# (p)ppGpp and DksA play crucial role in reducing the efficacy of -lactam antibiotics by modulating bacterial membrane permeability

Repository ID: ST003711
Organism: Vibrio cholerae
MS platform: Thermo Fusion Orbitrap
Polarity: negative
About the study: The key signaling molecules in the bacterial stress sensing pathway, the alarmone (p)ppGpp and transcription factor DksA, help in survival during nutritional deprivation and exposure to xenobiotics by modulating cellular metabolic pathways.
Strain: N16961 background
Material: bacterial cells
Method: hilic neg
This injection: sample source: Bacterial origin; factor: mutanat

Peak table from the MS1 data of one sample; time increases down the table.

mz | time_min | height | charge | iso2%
155.0713 | 3.54 | 2.1e4 | - | -
399.0772 | 3.54 | 1.9e4 | - | -
674.7107 | 3.54 | 1.5e4 | - | -
562.8040 | 3.54 | 1.2e4 | - | -
434.9417 | 3.54 | 1.0e4 | - | -
395.1881 | 3.54 | 1.0e4 | - | -
574.1314 | 3.54 | 9.6e3 | - | -
343.1988 | 3.54 | 8.0e3 | - | -
189.0404 | 3.54 | 7.5e3 | - | -
304.1318 | 3.54 | 7.4e3 | - | -
426.1805 | 3.54 | 7.3e3 | - | -
164.0352 | 3.54 | 7.3e3 | - | -
450.9155 | 3.57 | 5.3e4 | - | -
351.0350 | 3.57 | 4.0e4 | - | -
398.9648 | 3.57 | 2.2e4 | - | -
166.8365 | 3.57 | 1.4e4 | - | -
600.7781 | 3.57 | 1.3e4 | - | -
247.0396 | 3.57 | 8.6e3 | - | -
169.0869 | 3.57 | 8.0e3 | - | -
141.0920 | 3.57 | 8.0e3 | - | -
353.0324 | 3.57 | 6.3e3 | - | -
136.0344 | 3.57 | 5.8e3 | - | -
167.0713 | 3.57 | 5.7e3 | - | -
302.9857 | 3.57 | 5.3e3 | - | -
397.0801 | 3.60 | 2.6e4 | - | -
609.0873 | 3.60 | 2.0e4 | 1 | 42
720.9938 | 3.60 | 1.6e4 | - | -
346.9999 | 3.60 | 1.5e4 | - | -
436.9387 | 3.60 | 1.3e4 | - | -
566.7984 | 3.60 | 1.2e4 | - | -
99.9256 | 3.60 | 1.1e4 | - | -
528.8424 | 3.60 | 9.4e3 | - | -
406.1624 | 3.60 | 9.1e3 | - | -
242.2208 | 3.60 | 6.8e3 | - | -
750.6402 | 3.60 | 6.4e3 | - | -
106.0409 | 3.60 | 6.1e3 | - | -
622.7598 | 3.60 | 5.1e3 | - | -
227.0329 | 3.60 | 4.9e3 | - | -
378.9800 | 3.63 | 5.7e4 | 1 | 26
416.9361 | 3.63 | 4.8e4 | 1 | 28
229.1559 | 3.63 | 2.7e4 | - | -
492.8659 | 3.63 | 2.1e4 | - | -
573.1104 | 3.63 | 2.0e4 | - | -
683.0196 | 3.63 | 1.7e4 | - | -
400.9619 | 3.63 | 1.5e4 | - | -
474.8946 | 3.63 | 1.4e4 | - | -
676.7077 | 3.63 | 1.4e4 | - | -
758.9495 | 3.63 | 9.6e3 | - | -
368.0251 | 3.63 | 9.5e3 | - | -
327.0293 | 3.63 | 8.9e3 | - | -
870.8563 | 3.63 | 8.6e3 | - | -
349.0767 | 3.63 | 8.5e3 | - | -
660.7335 | 3.63 | 7.8e3 | - | -
722.9910 | 3.63 | 6.9e3 | - | -
658.7365 | 3.63 | 6.4e3 | - | -
647.0431 | 3.63 | 5.4e3 | - | -
88.0402 | 3.66 | 5.7e4 | - | -
365.0506 | 3.66 | 5.7e4 | 1 | -
490.8686 | 3.66 | 4.5e4 | - | -
535.1545 | 3.66 | 4.2e4 | 1 | -
488.8714 | 3.66 | 4.0e4 | - | -
292.0363 | 3.66 | 3.1e4 | - | -
325.0322 | 3.66 | 2.6e4 | - | -
645.0639 | 3.66 | 2.5e4 | 1 | 72
454.9099 | 3.66 | 2.4e4 | - | -
564.8011 | 3.66 | 1.9e4 | - | -
146.0821 | 3.66 | 1.8e4 | - | -
526.8451 | 3.66 | 1.6e4 | - | -
318.0288 | 3.66 | 1.6e4 | - | -
472.8974 | 3.66 | 1.5e4 | - | -
685.0167 | 3.66 | 1.2e4 | - | -
219.1006 | 3.66 | 1.1e4 | - | -
602.7753 | 3.66 | 1.1e4 | - | -
267.1258 | 3.66 | 1.1e4 | - | -
868.8591 | 3.66 | 1.1e4 | - | -
598.7806 | 3.66 | 9.5e3 | - | -
714.6638 | 3.66 | 8.0e3 | - | -
640.7310 | 3.66 | 6.6e3 | - | -
352.0384 | 3.66 | 6.1e3 | - | -
92.0252 | 3.66 | 5.7e3 | - | -
593.1131 | 3.66 | 5.0e3 | - | -
335.0612 | 3.66 | 4.9e3 | - | -
74.0246 | 3.69 | 5.1e4 | - | -
718.9965 | 3.69 | 1.6e4 | - | -
233.9941 | 3.69 | 1.5e4 | - | -
524.8480 | 3.69 | 9.6e3 | - | -
638.7336 | 3.69 | 9.5e3 | - | -
415.9423 | 3.69 | 7.8e3 | - | -
678.7048 | 3.69 | 7.7e3 | - | -
550.8245 | 3.69 | 7.0e3 | - | -
424.9675 | 3.69 | 7.0e3 | - | -
584.8039 | 3.69 | 6.1e3 | - | -
451.9189 | 3.69 | 4.5e3 | - | -
325.1845 | 3.72 | 5.5e4 | - | -
374.2451 | 3.72 | 4.9e4 | - | -
434.2663 | 3.72 | 4.6e4 | - | -
473.2183 | 3.72 | 3.2e4 | - | -
265.1483 | 3.72 | 2.4e4 | - | -
339.2001 | 3.72 | 2.2e4 | - | -
348.9977 | 3.72 | 1.4e4 | - | -
377.9863 | 3.72 | 8.9e3 | - | -
548.8272 | 3.72 | 8.0e3 | - | -
756.9522 | 3.72 | 7.8e3 | - | -
824.5729 | 3.72 | 7.1e3 | - | -
672.7135 | 3.72 | 6.5e3 | - | -
363.0061 | 3.72 | 5.4e3 | - | -
125.0355 | 3.72 | 4.5e3 | - | -
201.1245 | 3.75 | 1.6e4 | - | -
338.1491 | 3.75 | 1.4e4 | - | -
361.0091 | 3.75 | 1.0e4 | - | -
285.2712 | 3.75 | 7.1e3 | - | -
423.2021 | 3.75 | 6.7e3 | - | -
546.8301 | 3.75 | 6.6e3 | - | -
200.1737 | 3.75 | 6.4e3 | - | -
286.1774 | 3.75 | 6.2e3 | - | -
603.9622 | 3.75 | 6.0e3 | - | -
139.0147 | 3.75 | 5.5e3 | - | -
528.0323 | 3.75 | 5.5e3 | - | -
211.1340 | 3.75 | 5.0e3 | - | -
302.1723 | 3.78 | 3.2e4 | - | -
338.1556 | 3.78 | 2.4e4 | - | -
387.2251 | 3.78 | 1.4e4 | - | -
187.1088 | 3.78 | 1.2e4 | - | -
251.1039 | 3.78 | 1.2e4 | - | -
213.1861 | 3.78 | 9.7e3 | - | -
296.1003 | 3.78 | 8.3e3 | - | -
332.0770 | 3.78 | 4.8e3 | - | -
267.1116 | 3.81 | 2.2e4 | - | -
141.9237 | 3.81 | 2.2e4 | - | -
236.0565 | 3.81 | 2.0e4 | - | -
229.0485 | 3.81 | 1.5e4 | - | -
192.0666 | 3.81 | 1.2e4 | - | -
269.1090 | 3.81 | 1.1e4 | - | -
208.9347 | 3.81 | 9.4e3 | - | -
125.0242 | 3.81 | 8.4e3 | - | -
80.9166 | 3.81 | 5.8e3 | - | -
167.8366 | 3.81 | 5.4e3 | - | -
236.9713 | 3.81 | 5.0e3 | - | -
147.0298 | 3.81 | 4.4e3 | - | -
220.9710 | 3.84 | 5.3e4 | - | -
336.6915 | 3.84 | 4.8e4 | - | -
157.0869 | 3.84 | 4.5e4 | - | -
333.8842 | 3.84 | 2.5e4 | - | -
298.1233 | 3.84 | 2.3e4 | - | -
222.9681 | 3.84 | 2.1e4 | - | -
135.9709 | 3.84 | 1.7e4 | - | -
327.0948 | 3.84 | 1.1e4 | - | -
202.9604 | 3.84 | 1.0e4 | - | -
194.9059 | 3.84 | 9.0e3 | - | -
676.4041 | 3.84 | 8.2e3 | - | -
536.5239 | 3.84 | 8.2e3 | - | -
294.7321 | 3.84 | 7.3e3 | - | -
221.9706 | 3.84 | 7.0e3 | - | -
331.1498 | 3.84 | 6.8e3 | - | -
362.1724 | 3.84 | 6.7e3 | - | -
208.0477 | 3.84 | 5.9e3 | - | -
707.5420 | 3.84 | 4.5e3 | - | -
318.7202 | 3.87 | 4.6e4 | - | -
188.0928 | 3.87 | 4.4e4 | - | -
314.7259 | 3.87 | 3.6e4 | - | -
188.0158 | 3.87 | 2.9e4 | - | -
392.6528 | 3.87 | 2.8e4 | - | -
554.4948 | 3.87 | 2.8e4 | - | -
133.0154 | 3.87 | 2.8e4 | - | -
335.8813 | 3.87 | 2.7e4 | - | -
146.0457 | 3.87 | 2.7e4 | - | -
171.0661 | 3.87 | 2.2e4 | - | -
486.5542 | 3.87 | 1.7e4 | - | -
96.9219 | 3.87 | 1.6e4 | - | -
282.2522 | 3.87 | 1.6e4 | - | -
319.9073 | 3.87 | 1.5e4 | - | -
476.1427 | 3.87 | 1.5e4 | - | -
181.0479 | 3.87 | 1.4e4 | - | -
388.6582 | 3.87 | 1.4e4 | - | -
628.4274 | 3.87 | 1.3e4 | - | -
302.7462 | 3.87 | 1.2e4 | - | -
299.9046 | 3.87 | 1.1e4 | - | -
223.9748 | 3.87 | 9.6e3 | - | -
361.7133 | 3.87 | 8.6e3 | - | -
452.6088 | 3.87 | 6.9e3 | - | -
180.0162 | 3.87 | 6.6e3 | - | -
382.8865 | 3.87 | 6.2e3 | - | -
332.0592 | 3.87 | 5.2e3 | - | -
316.7230 | 3.89 | 6.0e4 | - | -
293.1760 | 3.89 | 5.9e4 | - | -
406.6296 | 3.89 | 5.9e4 | - | -
242.7903 | 3.89 | 3.3e4 | - | -
464.5880 | 3.89 | 3.1e4 | - | -
404.6324 | 3.89 | 2.9e4 | - | -
558.4893 | 3.89 | 2.8e4 | - | -
630.4248 | 3.89 | 2.1e4 | - | -
259.9515 | 3.89 | 2.0e4 | - | -
317.9102 | 3.89 | 1.9e4 | - | -
157.9081 | 3.89 | 1.9e4 | - | -
708.3519 | 3.89 | 1.8e4 | - | -
191.1077 | 3.89 | 1.6e4 | - | -
297.9074 | 3.89 | 1.5e4 | - | -
243.9775 | 3.89 | 1.4e4 | - | -
166.8605 | 3.89 | 1.3e4 | - | -
470.5800 | 3.89 | 1.1e4 | - | -
337.8786 | 3.89 | 1.1e4 | - | -
245.9746 | 3.89 | 1.1e4 | - | -
307.0938 | 3.89 | 1.0e4 | - | -
213.1497 | 3.89 | 9.8e3 | - | -
552.4978 | 3.89 | 9.2e3 | - | -
526.5413 | 3.89 | 8.6e3 | - | -
374.6816 | 3.89 | 8.4e3 | - | -
298.7520 | 3.89 | 7.5e3 | - | -
380.8894 | 3.89 | 7.1e3 | - | -
321.9045 | 3.89 | 6.6e3 | - | -
639.5241 | 3.89 | 6.6e3 | - | -
141.0555 | 3.89 | 5.7e3 | - | -
171.1026 | 3.92 | 4.5e4 | - | -
266.0897 | 3.92 | 4.1e4 | - | -
466.5853 | 3.92 | 3.4e4 | - | -
155.9110 | 3.92 | 2.7e4 | - | -
186.8285 | 3.92 | 2.3e4 | - | -
242.9854 | 3.92 | 2.0e4 | - | -
362.0842 | 3.92 | 1.9e4 | - | -
394.6500 | 3.92 | 1.7e4 | - | -
168.8319 | 3.92 | 1.3e4 | - | -
489.6615 | 3.92 | 9.4e3 | - | -
156.0432 | 3.92 | 9.3e3 | - | -
303.9333 | 3.92 | 7.8e3 | - | -
487.6643 | 3.92 | 7.1e3 | - | -
151.0396 | 3.92 | 6.4e3 | - | -
276.8644 | 3.92 | 6.0e3 | - | -
114.0559 | 3.92 | 5.9e3 | - | -
247.9901 | 3.92 | 5.8e3 | - | -
209.8535 | 3.92 | 5.8e3 | - | -
484.5568 | 3.95 | 3.8e4 | - | -
410.6241 | 3.95 | 3.2e4 | - | -
302.0664 | 3.95 | 3.1e4 | - | -
152.0352 | 3.95 | 2.9e4 | - | -
269.0548 | 3.95 | 2.2e4 | - | -
262.7589 | 3.95 | 2.1e4 | - | -
478.5650 | 3.95 | 1.9e4 | - | -
288.1567 | 3.95 | 1.7e4 | - | -
162.9398 | 3.95 | 1.4e4 | - | -
304.0634 | 3.95 | 1.2e4 | - | -
130.8890 | 3.95 | 1.2e4 | - | -
261.9486 | 3.95 | 1.1e4 | - | -
128.8920 | 3.95 | 9.8e3 | - | -
600.4741 | 3.95 | 8.2e3 | - | -
182.0319 | 3.95 | 7.8e3 | - | -
636.4169 | 3.95 | 6.4e3 | - | -
96.9874 | 3.95 | 6.1e3 | - | -
697.4829 | 3.95 | 6.0e3 | - | -
578.5865 | 3.95 | 4.5e3 | - | -
482.5595 | 3.98 | 5.5e4 | - | -
390.6555 | 3.98 | 2.9e4 | - | -
540.5180 | 3.98 | 2.8e4 | - | -
188.0387 | 3.98 | 2.3e4 | - | -
542.5153 | 3.98 | 2.1e4 | - | -
616.4480 | 3.98 | 1.9e4 | - | -
156.0665 | 3.98 | 1.6e4 | - | -
272.1618 | 3.98 | 1.6e4 | - | -
359.7160 | 3.98 | 1.5e4 | - | -
655.3791 | 3.98 | 1.4e4 | - | -
279.2331 | 3.98 | 1.2e4 | - | -
412.6215 | 3.98 | 1.1e4 | - | -
122.0327 | 3.98 | 9.3e3 | - | -
324.1334 | 3.98 | 6.2e3 | - | -
163.8393 | 3.98 | 5.8e3 | - | -
213.1133 | 3.98 | 5.4e3 | - | -
232.0286 | 4.01 | 2.9e4 | - | -
166.8347 | 4.01 | 2.8e4 | - | -
329.1527 | 4.01 | 2.0e4 | - | -
182.9300 | 4.01 | 2.0e4 | - | -
232.0827 | 4.01 | 2.0e4 | - | -
117.9285 | 4.01 | 1.2e4 | - | -
674.4066 | 4.01 | 1.1e4 | - | -
177.0920 | 4.01 | 9.3e3 | - | -
635.5296 | 4.01 | 7.6e3 | - | -
197.0092 | 4.01 | 7.2e3 | - | -
435.6459 | 4.01 | 7.0e3 | - | -
196.0615 | 4.01 | 5.9e3 | - | -
488.5518 | 4.01 | 5.7e3 | - | -
227.1653 | 4.01 | 5.1e3 | - | -
408.6268 | 4.04 | 5.7e4 | - | -
176.0564 | 4.04 | 4.1e4 | - | -
444.2466 | 4.04 | 3.4e4 | 1 | -
241.2174 | 4.04 | 3.0e4 | - | -
240.7933 | 4.04 | 2.7e4 | - | -
121.9439 | 4.04 | 2.1e4 | - | -
560.4867 | 4.04 | 1.6e4 | - | -
128.9990 | 4.04 | 1.5e4 | - | -
389.2911 | 4.04 | 1.4e4 | - | -
702.3603 | 4.04 | 1.3e4 | - | -
185.1547 | 4.04 | 1.2e4 | - | -
462.5908 | 4.04 | 1.2e4 | - | -
257.2401 | 4.04 | 1.2e4 | - | -
780.2874 | 4.04 | 9.5e3 | - | -
970.1372 | 4.04 | 9.3e3 | - | -
448.6142 | 4.04 | 9.1e3 | - | -
710.3491 | 4.04 | 9.0e3 | - | -
391.0211 | 4.04 | 8.5e3 | - | -
159.8450 | 4.04 | 7.6e3 | - | -
184.9272 | 4.04 | 7.5e3 | - | -
348.9254 | 4.04 | 7.2e3 | - | -
562.4842 | 4.04 | 7.1e3 | - | -
124.0402 | 4.04 | 6.8e3 | - | -
173.0042 | 4.04 | 6.5e3 | - | -
504.6539 | 4.04 | 6.3e3 | - | -
715.4539 | 4.04 | 5.7e3 | - | -
123.0198 | 4.04 | 5.4e3 | - | -
576.5892 | 4.04 | 4.9e3 | - | -
561.5971 | 4.04 | 4.9e3 | - | -
191.0561 | 4.04 | 4.4e3 | - | -
119.9468 | 4.07 | 5.8e4 | - | -
233.1548 | 4.07 | 4.2e4 | - | -
146.9658 | 4.07 | 3.1e4 | - | -
164.8378 | 4.07 | 2.3e4 | - | -
632.4220 | 4.07 | 2.0e4 | - | -
538.5207 | 4.07 | 2.0e4 | - | -
614.4508 | 4.07 | 2.0e4 | - | -
244.7874 | 4.07 | 1.9e4 | - | -
544.5127 | 4.07 | 1.3e4 | - | -
280.0522 | 4.07 | 1.3e4 | - | -
130.9572 | 4.07 | 1.2e4 | - | -
338.6890 | 4.07 | 1.2e4 | - | -
598.4770 | 4.07 | 9.7e3 | - | -
209.9491 | 4.07 | 9.1e3 | - | -
596.4800 | 4.07 | 7.8e3 | - | -
433.6487 | 4.07 | 7.1e3 | - | -
108.0215 | 4.07 | 7.0e3 | - | -
396.6475 | 4.07 | 6.9e3 | - | -
278.8616 | 4.07 | 6.8e3 | - | -
154.0369 | 4.07 | 6.6e3 | - | -
563.5941 | 4.07 | 6.3e3 | - | -
373.2096 | 4.07 | 4.6e3 | - | -
255.8222 | 4.10 | 5.9e4 | - | -
135.9208 | 4.10 | 5.3e4 | - | -
247.1705 | 4.10 | 4.2e4 | - | -
278.0551 | 4.10 | 3.8e4 | - | -
129.0920 | 4.10 | 2.9e4 | - | -
468.5826 | 4.10 | 2.4e4 | - | -
259.8163 | 4.10 | 2.0e4 | - | -
249.0917 | 4.10 | 1.6e4 | - | -
692.3780 | 4.10 | 1.6e4 | - | -
189.8614 | 4.10 | 1.3e4 | - | -
135.0450 | 4.10 | 1.2e4 | - | -
144.0301 | 4.10 | 1.2e4 | - | -
326.1879 | 4.10 | 1.0e4 | - | -
450.6114 | 4.10 | 1.0e4 | - | -
357.7188 | 4.10 | 9.7e3 | - | -
502.6567 | 4.10 | 9.4e3 | - | -
191.8586 | 4.10 | 8.8e3 | - | -
193.0717 | 4.10 | 8.6e3 | - | -
637.5268 | 4.10 | 8.4e3 | - | -
376.6789 | 4.10 | 7.9e3 | - | -
126.0171 | 4.10 | 6.9e3 | - | -
125.0355 | 4.10 | 6.0e3 | - | -
172.1059 | 4.10 | 5.7e3 | - | -
431.6515 | 4.10 | 5.3e3 | - | -
491.6073 | 4.10 | 5.2e3 | - | -
610.4566 | 4.10 | 5.0e3 | - | -
480.5622 | 4.13 | 4.5e4 | - | -
556.4920 | 4.13 | 3.4e4 | - | -
166.8357 | 4.13 | 1.9e4 | - | -
332.1830 | 4.13 | 1.6e4 | - | -
290.1148 | 4.13 | 1.3e4 | - | -
130.9961 | 4.13 | 1.2e4 | - | -
171.0298 | 4.13 | 1.2e4 | - | -
109.0406 | 4.13 | 1.2e4 | - | -
225.0261 | 4.13 | 1.1e4 | - | -
126.0195 | 4.13 | 9.8e3 | - | -
711.4594 | 4.13 | 8.8e3 | - | -
93.0344 | 4.13 | 8.6e3 | - | -
219.8454 | 4.13 | 8.6e3 | - | -
500.6594 | 4.13 | 8.1e3 | - | -
261.1246 | 4.13 | 8.0e3 | - | -
581.5141 | 4.13 | 7.7e3 | - | -
160.9354 | 4.13 | 7.7e3 | - | -
167.8366 | 4.13 | 5.7e3 | - | -
163.0763 | 4.13 | 5.4e3 | - | -
101.0606 | 4.16 | 5.9e4 | - | -
257.8193 | 4.16 | 5.3e4 | - | -
128.9594 | 4.16 | 5.0e4 | - | -
118.9306 | 4.16 | 4.9e4 | - | -
157.1233 | 4.16 | 4.8e4 | - | -
223.0290 | 4.16 | 1.0e4 | - | -
110.0246 | 4.16 | 8.7e3 | - | -
267.2332 | 4.16 | 6.6e3 | - | -
621.5530 | 4.16 | 6.1e3 | - | -
341.7448 | 4.16 | 5.5e3 | - | -
547.6204 | 4.16 | 5.3e3 | - | -
136.8630 | 4.16 | 4.7e3 | - | -
343.1989 | 4.19 | 1.9e4 | - | -
205.1598 | 4.19 | 1.8e4 | - | -
269.2488 | 4.19 | 1.7e4 | - | -
276.9659 | 4.19 | 1.3e4 | - | -
357.2145 | 4.19 | 1.3e4 | - | -
509.5786 | 4.19 | 8.4e3 | - | -
713.4568 | 4.19 | 8.2e3 | - | -
343.7421 | 4.19 | 7.5e3 | - | -
400.8355 | 4.19 | 7.5e3 | - | -
329.1833 | 4.19 | 6.5e3 | - | -
511.5759 | 4.19 | 6.3e3 | - | -
246.7850 | 4.19 | 6.2e3 | - | -
